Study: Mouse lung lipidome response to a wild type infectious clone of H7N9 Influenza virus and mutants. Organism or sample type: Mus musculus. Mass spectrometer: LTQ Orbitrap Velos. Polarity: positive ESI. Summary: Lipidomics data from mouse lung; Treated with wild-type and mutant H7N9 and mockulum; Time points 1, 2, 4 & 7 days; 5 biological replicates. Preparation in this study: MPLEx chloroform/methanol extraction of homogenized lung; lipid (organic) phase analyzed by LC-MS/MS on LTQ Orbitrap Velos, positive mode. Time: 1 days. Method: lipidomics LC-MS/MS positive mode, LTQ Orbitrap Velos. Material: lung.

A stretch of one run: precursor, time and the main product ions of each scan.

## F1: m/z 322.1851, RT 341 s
strong (>30%): 277.070
medium (5-30%): 304.165 278.098
weak (<5%): 305.221

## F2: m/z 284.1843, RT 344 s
strong (>30%): 239.102 266.191 267.166
medium (5-30%): 240.129 256.256 249.246 252.168 242.264
weak (<5%): 209.169 248.113 223.072 224.212

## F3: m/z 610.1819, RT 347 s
strong (>30%): 355.069 285.009 221.084
medium (5-30%): 299.061 149.044 281.050 400.983 239.094 415.035 418.993 425.325 344.975
weak (<5%): 266.999 167.055

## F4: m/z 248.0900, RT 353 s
strong (>30%): 204.993 230.160
medium (5-30%): 204.107 231.164 188.147 107.985 212.157 153.021
weak (<5%): 203.082

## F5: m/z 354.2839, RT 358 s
strong (>30%): 103.089 175.058 337.196
medium (5-30%): 309.173 336.148

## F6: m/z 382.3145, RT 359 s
strong (>30%): 103.023 337.082 174.998 365.263
medium (5-30%): 364.295 347.271 319.206 301.201 338.941 323.227 309.170 346.412 308.146 350.174 210.256 284.208 298.212
weak (<5%): 336.064 338.193 326.145 340.117

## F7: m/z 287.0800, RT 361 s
strong (>30%): 177.081
medium (5-30%): 269.086 270.180 227.086 242.153 241.158 245.116 251.120

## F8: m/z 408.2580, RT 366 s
strong (>30%): 363.209 390.322 345.240
medium (5-30%): 391.410 329.208 278.232 373.313 97.101 327.242 115.139 320.391 95.090 111.143 99.057 251.093 113.075 334.177 123.147 366.934 155.016 157.120 339.288 238.128 204.173
weak (<5%): 389.232 331.192 181.140 127.101 268.140 101.081

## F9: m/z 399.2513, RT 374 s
strong (>30%): 299.131
medium (5-30%): 199.020 255.114

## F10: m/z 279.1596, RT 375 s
strong (>30%): 205.030 261.228
medium (5-30%): 149.072 243.232
weak (<5%): 167.085 163.066

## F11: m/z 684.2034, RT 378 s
strong (>30%): 359.027 341.016 149.044 285.008 225.042 221.083
medium (5-30%): 355.068 239.093 299.060 281.050 167.055 400.985 418.994 324.984
weak (<5%): 223.064 147.065 342.993

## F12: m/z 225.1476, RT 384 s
strong (>30%): 207.093 189.136
medium (5-30%): 179.216 153.066 197.007 151.067 165.161 167.156 137.147 208.002 169.138 209.006 193.083 123.096 113.090
weak (<5%): 155.113 149.003 95.118

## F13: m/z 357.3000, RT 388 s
strong (>30%): 245.130 115.023
medium (5-30%): 339.263 312.231 133.011 227.176 311.190 340.214 313.211 296.887 294.081 257.095 321.232 113.105 322.050 269.087
weak (<5%): 253.171 316.092 325.239

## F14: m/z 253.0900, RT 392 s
strong (>30%): 235.099 210.985 195.037 217.181
medium (5-30%): 207.156 59.055 197.089 137.087 209.029 225.183 169.095 236.070 165.123 193.018 151.118 176.999
weak (<5%): 141.067 125.136 175.025

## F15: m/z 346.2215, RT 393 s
strong (>30%): 301.142 113.051
medium (5-30%): 329.201 328.327 283.158 301.748

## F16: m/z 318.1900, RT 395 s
strong (>30%): 301.137
medium (5-30%): 300.297 113.067 273.191 255.219

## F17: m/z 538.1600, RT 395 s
strong (>30%): 301.058 299.060 149.044 283.047 417.033 281.050 300.061 346.972
medium (5-30%): 282.050 151.041 167.055 361.024 221.084 344.974 415.035 343.015 223.064 345.973 150.043 416.037 478.866 147.065 419.852 225.060 239.094 328.961 357.061 359.024 505.098
weak (<5%): 304.905 113.060 240.091

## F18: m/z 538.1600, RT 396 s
strong (>30%): 521.169 505.132
medium (5-30%): 520.462 283.057 281.069 282.017

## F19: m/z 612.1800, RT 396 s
strong (>30%): 357.066 285.009 287.006 221.083 355.068 149.044 286.009 356.068 299.060 402.980
medium (5-30%): 239.093 301.058 420.992 223.080 422.997 281.050 167.055 283.048 222.082 344.976 346.971 417.025 241.089 400.985 424.003 238.784 150.108 282.817 416.433 443.153 365.228 122.892 263.222 109.880 488.737 125.955

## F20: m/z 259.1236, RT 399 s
strong (>30%): 241.197 227.168 203.085 242.050 199.061 185.145 217.200 147.039
medium (5-30%): 217.945 216.275 123.167 140.185 201.145 214.201 149.033 239.209 197.013 157.031 171.012 143.172 222.922 87.086 128.940 189.060 100.095
weak (<5%): 163.163 200.119

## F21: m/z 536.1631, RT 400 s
strong (>30%): 299.061 281.050 149.044 415.035
medium (5-30%): 344.975 359.027 167.055 221.083 341.017 184.072 223.063 239.094 326.964
weak (<5%): 225.042 104.107

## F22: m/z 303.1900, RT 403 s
strong (>30%): 303.193 285.182
medium (5-30%): 233.117 285.219
weak (<5%): 267.916 196.230

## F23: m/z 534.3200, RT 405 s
strong (>30%): 516.319
medium (5-30%): 184.001 517.238 489.295 471.368
weak (<5%): 460.327

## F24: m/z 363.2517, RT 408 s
strong (>30%): 247.029 345.180 99.138
medium (5-30%): 148.988 265.157 289.080 327.056 346.148
weak (<5%): 331.323 195.068

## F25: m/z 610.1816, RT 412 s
strong (>30%): 355.068 285.008 221.083
medium (5-30%): 299.061 149.044 281.050 239.094 400.983 415.035 418.995 425.325 344.975
weak (<5%): 266.998 167.055

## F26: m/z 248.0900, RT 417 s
strong (>30%): 205.024 230.181
medium (5-30%): 204.062 231.157 205.944 203.167 157.185 166.019 156.011 216.240 178.128
weak (<5%): 164.078 138.185

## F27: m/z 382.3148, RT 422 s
strong (>30%): 103.049 364.253 337.327 175.017
medium (5-30%): 365.237 319.236 347.259 339.720
weak (<5%): 100.126

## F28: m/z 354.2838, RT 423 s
strong (>30%): 103.055 175.024 337.210
medium (5-30%): 336.379 309.109 266.932

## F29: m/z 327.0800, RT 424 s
strong (>30%): 327.077 98.984
medium (5-30%): 174.991
weak (<5%): 309.220 251.000

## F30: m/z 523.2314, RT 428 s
strong (>30%): 505.455 465.253 504.390
medium (5-30%): 425.458 463.040 478.452 459.381 341.229 197.055 477.572 184.036 395.315 479.365 195.031 466.193 406.672 393.319 464.141 460.381 191.104 506.431 337.321 365.402 449.343 382.990 486.713 433.387 490.400 311.087 323.202 195.987 448.121 189.234 399.266 435.408 445.505

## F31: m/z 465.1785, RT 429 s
strong (>30%): 433.160 409.137 387.204

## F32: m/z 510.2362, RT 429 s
strong (>30%): 433.152 465.178 387.192 331.129 409.116 377.090
medium (5-30%): 369.182

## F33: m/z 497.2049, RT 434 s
strong (>30%): 419.170 465.221 401.200 479.189
medium (5-30%): 447.174 197.007 441.099

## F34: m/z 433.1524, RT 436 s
strong (>30%): 377.071 388.182 320.992
medium (5-30%): 387.174 279.078 335.147 244.987
weak (<5%): 322.875 215.116

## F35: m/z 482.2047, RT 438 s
strong (>30%): 465.268 437.312
medium (5-30%): 419.320 463.796 418.324
weak (<5%): 446.236

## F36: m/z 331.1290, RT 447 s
strong (>30%): 275.008 174.932 231.013
medium (5-30%): 313.136 252.938 227.102 83.047 255.013 271.258 181.027

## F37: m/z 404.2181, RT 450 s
strong (>30%): 341.241 359.227 386.402
medium (5-30%): 387.347 323.264 344.218 348.233 372.213 325.243 283.180 169.136 101.106 157.066 274.188 137.142 241.255 113.115 267.237 207.241 329.022 139.054 177.187
weak (<5%): 143.089 99.094 183.038 376.130 374.012 165.117 298.361 125.058 187.062 330.234

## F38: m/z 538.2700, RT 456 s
strong (>30%): 301.058 417.033 299.060 283.048 149.044 281.050 300.061
medium (5-30%): 282.051 505.104 346.972 184.072 151.041 361.025 167.055 478.868 451.161 223.063 465.178 221.084 415.035 433.151 343.013 416.035 419.855 359.025 344.976 150.045 239.093 387.186
weak (<5%): 345.978 322.915 100.112

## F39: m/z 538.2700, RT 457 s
strong (>30%): 521.187 505.176
medium (5-30%): 520.550 465.189 283.107 493.264 281.018 282.011

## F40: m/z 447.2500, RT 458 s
strong (>30%): 391.105 335.043
medium (5-30%): 259.012 353.187 165.030
